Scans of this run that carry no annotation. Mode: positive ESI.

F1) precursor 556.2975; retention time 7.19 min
- abundant: 556.302
- less abundant: 475.246	553.350	553.449
- low abundance: 422.242	487.337	235.163	275.064	553.308	221.157

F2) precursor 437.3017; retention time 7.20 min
- abundant: 437.303
- low abundance: 435.296	360.325	96.043	363.226	206.196	378.335	124.990	263.173	142.940

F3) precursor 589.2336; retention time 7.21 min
- abundant: 507.309
- less abundant: 508.311	509.317	439.244	315.165
- low abundance: 313.148	510.328	333.169	440.240	173.076

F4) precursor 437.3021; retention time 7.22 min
- abundant: 437.303
- low abundance: 367.214	315.162	415.185	111.084	179.157	297.080	133.103	191.111	286.255

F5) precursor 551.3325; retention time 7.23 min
- abundant: 551.336	491.311
- low abundance: 492.316	437.217	493.318	549.277	184.070	116.004	247.178	438.325

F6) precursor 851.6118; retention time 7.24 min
- abundant: 437.303
- less abundant: 438.302
- low abundance: 439.315	440.335	355.245	399.228	441.300	571.369	776.098	307.132

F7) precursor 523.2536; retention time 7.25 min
- abundant: 523.256
- low abundance: 319.165	292.757	343.200	484.305	158.098	321.179	314.116	184.068	391.313

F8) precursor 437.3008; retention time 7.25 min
- abundant: 437.302
- less abundant: 160.124	249.053	143.092	296.172	133.099	105.076	133.996	305.240	245.136

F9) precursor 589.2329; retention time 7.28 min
- abundant: 508.316	507.308	509.316
- less abundant: 441.252	489.308	589.238	439.243	432.759	437.263	331.100

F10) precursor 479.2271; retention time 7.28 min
- abundant: 479.230
- low abundance: 165.166	239.085	109.097	227.177	361.026	198.126	347.229	337.128	312.203

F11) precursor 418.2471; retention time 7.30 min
- abundant: 418.246
- less abundant: 147.117	313.181	117.961	137.060	234.248	156.102	153.071	111.116	291.158

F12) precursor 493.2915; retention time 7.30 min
- abundant: 493.292
- low abundance: 297.186	449.296	421.342	451.311	173.077	402.189	240.098	262.154	115.055

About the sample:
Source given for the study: Scleractinia
Mass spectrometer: maXis
Preparation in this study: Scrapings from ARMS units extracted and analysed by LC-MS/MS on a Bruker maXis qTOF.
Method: maXis qTOF LC-MS
Material: ARMS unit scrapings
Setting: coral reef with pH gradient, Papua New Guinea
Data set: Papua New Guinea pH gradient ARMS
Tags: marine, coral, ARMS
